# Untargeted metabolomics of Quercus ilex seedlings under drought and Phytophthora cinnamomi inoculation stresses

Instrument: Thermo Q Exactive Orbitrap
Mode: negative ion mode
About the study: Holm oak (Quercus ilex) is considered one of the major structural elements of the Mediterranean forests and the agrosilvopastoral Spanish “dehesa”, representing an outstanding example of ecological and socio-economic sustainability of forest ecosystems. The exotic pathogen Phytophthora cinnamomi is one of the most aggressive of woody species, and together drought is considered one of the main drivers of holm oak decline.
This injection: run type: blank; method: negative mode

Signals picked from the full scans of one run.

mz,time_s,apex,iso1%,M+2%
75.0086,311,5.9e5,-,-
100.9334,313,3.1e6,-,-
112.4228,313,2.4e5,-,-
207.0118,313,1.8e5,-,-
102.9566,313,1.2e6,-,-
112.4194,314,7.5e5,-,-
75.0086,314,6.1e5,-,-
284.0899,314,1.9e5,-,-
254.1006,315,4.7e5,-,-
89.0243,315,1.0e6,-,-
102.9566,316,1.3e6,-,-
113.5543,317,8.6e5,-,-
112.4205,317,8.6e5,-,-
75.0086,318,6.4e5,-,-
112.9895,318,2.1e6,-,-
112.9457,318,2.9e5,-,-
78.9589,319,3.1e6,-,-
113.0244,319,4.1e5,-,-
179.0347,319,2.3e5,-,-
113.5550,320,1.1e6,-,-
102.9566,320,1.4e6,-,-
112.9930,320,4.2e5,-,-
112.9462,321,3.8e5,-,-
113.5529,321,3.7e5,-,-
112.4214,322,5.7e5,-,-
102.9566,322,1.3e6,-,-
89.0243,322,9.8e5,-,-
113.5562,323,6.2e5,-,-
126.9047,323,1.2e6,-,-
145.9305,324,1.3e6,-,-
113.5545,324,9.0e5,-,-
112.4203,324,9.0e5,-,-
164.9537,324,1.7e5,-,-
96.9664,325,2.6e5,-,-
113.5580,326,2.8e5,-,-
102.9566,326,1.5e6,-,-
113.5544,327,8.6e5,-,-
112.4204,327,8.4e5,-,-
117.9284,327,1.7e6,-,-
75.0086,327,5.6e5,-,-
89.0243,328,1.1e6,-,-
117.9284,328,1.5e6,-,-
110.9756,329,2.4e6,-,-
184.9566,329,2.8e5,-,-
112.4208,329,7.6e5,-,-
96.9600,329,6.3e5,-,-
87.0086,330,6.4e5,-,-
173.0815,330,6.4e5,-,-
130.9439,331,1.9e6,-,-
117.9284,331,1.6e6,-,-
102.9566,331,1.6e6,-,-
75.0086,331,6.5e5,-,-
142.9959,331,1.6e5,-,-
307.8902,331,1.5e5,-,-
112.4195,332,9.0e5,-,-
89.0242,333,9.6e5,-,-
113.5543,333,9.0e5,-,-
112.4208,333,8.2e5,-,-
117.9284,333,1.7e6,-,-
210.8835,333,3.3e5,-,-
212.8813,333,2.8e5,-,-
110.9756,334,2.6e6,-,-
222.9152,334,4.3e5,-,-
128.9593,336,1.6e5,-,-
113.5555,337,6.8e5,-,-
110.9756,337,2.3e6,-,-
145.9305,337,1.2e6,-,-
75.0086,337,5.6e5,-,-
112.4231,337,1.5e5,-,-
112.9997,338,1.7e5,-,-
113.0004,338,1.5e5,-,-
96.9733,338,2.4e5,-,-
112.4209,339,7.7e5,-,-
113.5539,339,7.6e5,-,-
112.9894,339,2.4e6,-,-
78.9589,340,3.0e6,-,-
110.9756,340,2.3e6,-,-
96.9600,340,5.4e5,-,-
96.9662,340,3.0e5,-,-
112.9465,340,3.9e5,-,-
89.0243,341,9.7e5,-,-
171.0659,342,1.3e6,-,-
78.9589,342,2.9e6,-,-
75.0086,342,5.8e5,-,-
127.0763,342,2.3e5,-,-
239.0531,342,1.5e5,-,-
112.4228,343,2.0e5,-,-
101.9335,343,6.6e5,-,-
78.9589,344,3.1e6,-,-
102.9566,344,1.7e6,-,-
112.4196,344,7.8e5,-,-
113.5543,344,7.5e5,-,-
211.0973,344,1.5e5,-,-
130.9439,344,2.0e6,-,-
112.4210,345,5.3e5,-,-
130.9439,346,2.1e6,-,-
113.5558,346,4.9e5,-,-
160.9352,346,3.9e5,-,-
78.9589,347,2.9e6,-,-
101.9409,347,1.6e5,-,-
130.9439,348,2.3e6,-,-
75.0086,349,6.5e5,-,-
96.9661,349,2.3e5,-,-
113.5519,349,2.1e5,-,-
101.9335,350,6.8e5,-,-
112.4202,350,6.7e5,-,-
113.5553,350,6.6e5,-,-
112.4223,350,3.2e5,-,-
102.9566,351,1.4e6,-,-
96.9600,351,5.1e5,-,-
127.0146,351,2.2e5,-,-
110.9756,351,2.6e6,-,-
78.9589,351,2.7e6,-,-
113.5564,352,4.5e5,-,-
117.9284,354,1.7e6,-,-
227.0922,354,2.8e5,-,-
112.4229,354,1.8e5,-,-
130.9439,354,2.2e6,-,-
89.0243,357,9.3e5,-,-
130.9439,357,2.3e6,-,-
144.9231,357,1.3e6,-,-
211.9177,358,3.2e5,-,-
102.9566,358,1.4e6,-,-
115.9960,359,1.6e5,-,-
112.4196,359,3.5e5,-,-
112.8489,359,1.6e5,-,-
89.0242,359,9.3e5,-,-
112.9468,360,4.2e5,-,-
117.9284,360,1.7e6,-,-
112.9594,360,2.4e5,-,-
112.4184,360,4.8e5,-,-
213.0552,361,4.2e5,-,-
140.9857,361,3.3e5,-,-
78.9589,361,3.0e6,-,-
75.0086,362,5.2e5,-,-
102.9566,362,1.6e6,-,-
110.9756,362,2.8e6,-,-
130.9439,362,2.4e6,-,-
117.9284,362,1.6e6,-,-
89.0242,362,9.2e5,-,-
113.5544,362,8.1e5,-,-
112.4202,362,7.8e5,-,-
96.9600,362,5.4e5,-,-
173.0816,362,1.9e5,-,-
113.5563,363,5.1e5,-,-
78.9589,364,2.7e6,-,-
102.9566,364,1.5e6,-,-
113.0242,364,5.8e5,-,-
112.9455,364,3.4e5,-,-
290.9026,364,1.5e5,-,-
146.9610,365,2.0e5,-,-
89.0242,366,1.0e6,-,-
96.9661,366,2.4e5,-,-
119.9075,366,1.9e5,-,-
117.9284,366,1.7e6,-,-
162.0194,366,5.9e5,-,-
110.9756,366,2.7e6,-,-
112.9458,367,3.9e5,-,-
112.9895,367,2.5e6,-,-
78.9589,368,3.0e6,-,-
112.9895,368,2.6e6,-,-
144.9231,368,1.3e6,-,-
130.9439,368,2.6e6,-,-
101.9335,369,7.5e5,-,-
115.9959,369,1.7e5,-,-
78.9589,369,2.9e6,-,-
261.1338,370,2.9e5,-,-
112.4232,370,2.0e5,-,-
78.9589,371,2.7e6,-,-
130.9439,371,2.6e6,-,-
78.9589,372,2.8e6,-,-
117.9284,372,1.8e6,-,-
262.8794,372,2.8e5,-,-
377.8661,372,3.8e5,-,-
78.9589,373,2.9e6,-,-
110.9756,373,2.8e6,-,-
193.0502,373,1.5e5,-,-
211.0973,373,1.5e5,-,-
130.9439,373,2.7e6,-,-
102.9566,373,1.4e6,-,-
113.5539,373,4.4e5,-,-
112.4179,373,2.2e5,-,-
78.9588,373,2.3e6,-,-
113.5577,373,1.8e5,-,-
144.9231,374,1.3e6,-,-
75.0086,374,5.6e5,-,-
170.9441,374,4.3e5,-,-
78.9589,375,2.8e6,-,-
102.9566,375,1.5e6,-,-
225.0612,375,1.6e5,-,-
87.0086,376,5.7e5,-,-
136.9094,376,1.7e5,-,-
365.8855,377,1.9e5,-,-
78.9589,378,2.8e6,-,-
117.9284,378,1.9e6,-,-
115.9959,378,1.7e5,-,-
130.9439,378,2.8e6,-,-
89.0243,378,9.0e5,-,-
75.0086,378,5.3e5,-,-
112.4194,378,3.6e5,-,-
113.5556,378,3.5e5,-,-
113.5536,378,6.8e5,-,-
112.4209,378,6.4e5,-,-
87.0086,378,5.5e5,-,-
78.9589,379,2.8e6,-,-
113.5521,379,2.9e5,-,-
89.0243,379,9.0e5,-,-
112.4221,380,3.6e5,-,-
130.9439,380,3.1e6,-,-
78.9589,381,2.8e6,-,-
102.9566,381,1.6e6,-,-
144.9231,381,1.4e6,-,-
110.9756,382,3.0e6,-,-
115.9959,382,1.7e5,-,-
101.9335,383,8.8e5,-,-
99.9255,385,3.9e5,-,-
102.9566,385,1.5e6,-,-
113.5538,385,6.5e5,-,-
96.9661,385,2.4e5,-,-
145.0867,386,5.7e5,-,-
113.0114,386,1.7e5,-,-
209.0791,386,6.9e5,11,-
277.0663,386,1.8e5,-,-
285.0740,386,1.7e5,-,-
112.9966,386,3.3e5,-,-
78.9589,387,2.6e6,-,-
117.9285,387,1.9e6,-,-
113.5548,387,9.8e5,-,-
112.4200,387,9.6e5,-,-
78.9589,388,2.7e6,-,-
87.0086,388,6.0e5,-,-
112.4214,388,4.9e5,-,-
170.9441,389,4.1e5,-,-
113.5560,389,5.6e5,-,-
96.9600,389,4.6e5,-,-
346.8857,389,1.5e5,-,-
102.9566,390,1.6e6,-,-
144.9231,390,1.5e6,-,-
171.1023,390,6.1e5,12,-
78.9589,392,2.6e6,-,-
211.0973,392,1.2e6,13,-
325.1835,392,1.7e5,-,-
279.0845,392,1.8e5,-,-
99.9255,393,3.3e5,-,-
112.9985,393,2.3e5,-,-
96.9662,394,2.0e5,-,-
113.0115,394,1.8e5,-,-
112.4201,394,3.6e5,-,-
112.4209,395,7.1e5,-,-
161.0353,395,2.0e5,-,-
117.9285,396,1.8e6,-,-
119.9075,396,2.0e5,-,-
102.9566,396,1.4e6,-,-
113.5544,396,7.2e5,-,-
99.9255,396,4.1e5,-,-
144.9231,398,1.6e6,-,-
78.9589,398,2.6e6,-,-
117.9285,398,1.9e6,-,-
102.9566,398,1.5e6,-,-
89.0243,399,9.4e5,-,-
113.5586,399,1.9e5,-,-
113.5544,399,8.3e5,-,-
112.4208,399,7.9e5,-,-
144.9231,400,1.6e6,-,-
219.9511,400,3.4e5,-,-
112.4192,400,5.2e5,-,-
113.0245,400,5.1e5,-,-
170.9441,401,4.0e5,-,-
112.9470,401,3.8e5,-,-
289.9338,402,4.2e5,-,-
112.9985,402,2.2e5,-,-
115.9959,402,1.5e5,-,-
102.9566,402,1.5e6,-,-
224.9123,402,1.5e5,-,-
266.8818,402,2.1e5,-,-
78.9589,403,2.6e6,-,-
197.9628,403,1.9e6,-,-
113.5530,403,5.9e5,-,-
112.4205,403,5.7e5,-,-
78.9589,404,2.5e6,-,-
177.9566,404,3.0e5,-,-
115.9957,404,1.5e5,-,-
325.1836,405,1.7e5,-,-
113.5539,405,6.3e5,-,-
112.4214,405,5.9e5,-,-
117.9284,405,1.9e6,-,-
170.9441,405,3.6e5,-,-
113.5556,406,5.2e5,-,-
112.9976,407,2.8e5,-,-
112.9587,407,1.8e5,-,-
144.9231,407,1.8e6,-,-
102.9566,407,1.6e6,-,-
112.4230,407,1.8e5,-,-
115.9959,408,1.6e5,-,-
170.9440,409,3.1e5,-,-
78.9589,410,2.6e6,-,-
113.5551,410,8.5e5,-,-
113.5570,410,4.1e5,-,-
96.9600,410,3.9e5,-,-
170.9440,410,3.2e5,-,-
117.9284,410,1.9e6,-,-
113.0121,411,2.0e5,-,-
112.9467,411,3.2e5,-,-
102.9566,412,1.6e6,-,-
236.8870,412,3.6e5,-,-
113.0249,412,2.6e5,-,-
214.1445,412,2.5e5,-,-
152.9779,412,7.1e5,-,-
117.9284,413,1.9e6,-,-
170.9441,413,3.7e5,-,-
112.9894,413,2.7e6,-,-
102.9566,414,1.6e6,-,-
112.4204,414,9.8e5,-,-
112.4179,415,3.2e5,-,-
159.1024,415,1.7e5,-,-
102.9566,416,1.6e6,-,-
112.4224,416,3.4e5,-,-
113.5568,416,4.7e5,-,-
113.5551,417,7.1e5,-,-
325.1837,417,2.5e5,-,-
78.9589,418,2.5e6,-,-
112.4206,419,7.5e5,-,-
113.5536,419,6.4e5,-,-
101.9410,419,1.5e5,-,-
117.9285,420,2.0e6,-,-
144.9231,420,1.8e6,-,-
102.9566,420,1.7e6,-,-
112.4200,421,6.4e5,-,-
115.9957,421,1.8e5,-,-
102.9566,422,1.7e6,-,-
144.9231,422,1.9e6,-,-
89.0243,422,8.7e5,-,-
78.9589,423,2.9e6,-,-
144.9231,423,2.0e6,-,-
115.9959,423,1.9e5,-,-
112.4204,425,4.6e5,-,-
113.5567,425,3.2e5,-,-
78.9589,425,2.5e6,-,-
236.0958,426,1.0e6,9,-
78.9589,427,2.4e6,-,-
102.9566,427,1.7e6,-,-
87.0086,427,5.6e5,-,-
115.9959,429,1.7e5,-,-
371.2543,430,1.6e5,-,-
223.0948,430,1.6e5,-,-
144.9231,430,2.0e6,-,-
229.0250,430,3.7e5,-,-
201.1129,430,8.9e5,13,-
96.9663,431,2.1e5,-,-
193.9515,431,3.3e5,-,-
113.5534,432,6.1e5,-,-
112.4215,432,6.1e5,-,-
102.9566,433,1.6e6,-,-
146.9232,433,4.1e5,-,-
113.5552,433,6.2e5,-,-
112.4196,433,6.0e5,-,-
99.9255,433,5.3e5,-,-
209.0944,434,4.8e5,15,-
248.9708,434,2.9e5,-,-
78.9589,434,2.6e6,-,-
117.9284,435,2.1e6,-,-
112.4182,435,4.5e5,-,-
113.5564,435,4.4e5,-,-
112.9915,435,1.0e6,-,-
102.9566,437,1.7e6,-,-
371.9001,437,5.8e5,-,-
112.9902,437,2.6e6,-,-
113.0240,437,5.8e5,-,-
99.9255,437,5.3e5,-,-
146.0245,437,2.3e5,-,-
78.9589,438,2.4e6,-,-
144.9231,440,2.2e6,-,-
112.4213,442,3.6e5,-,-
102.9566,442,1.6e6,-,-
112.4220,442,5.8e5,-,-
113.5537,442,5.7e5,-,-
113.5553,443,4.3e5,-,-
112.4190,443,4.2e5,-,-
112.4175,444,1.6e5,-,-
144.9231,444,2.2e6,-,-
113.0251,444,3.7e5,-,-
163.8970,444,2.1e5,-,-
304.8741,444,2.1e5,-,-
159.1023,446,3.0e5,-,-
113.5512,447,1.7e5,-,-
112.4188,448,4.0e5,-,-
112.9989,448,2.1e5,-,-
78.9589,448,2.4e6,-,-
75.0086,448,4.9e5,-,-
151.0397,448,1.7e5,-,-
113.5545,450,6.0e5,-,-
112.4202,450,9.4e5,-,-
144.9232,451,2.2e6,-,-
102.9566,451,1.9e6,-,-
99.9255,451,5.7e5,-,-
228.1601,451,2.8e5,-,-
204.9702,451,2.1e5,-,-
113.5553,451,9.7e5,-,-
170.9441,451,4.0e5,-,-
169.0867,452,2.3e5,-,-
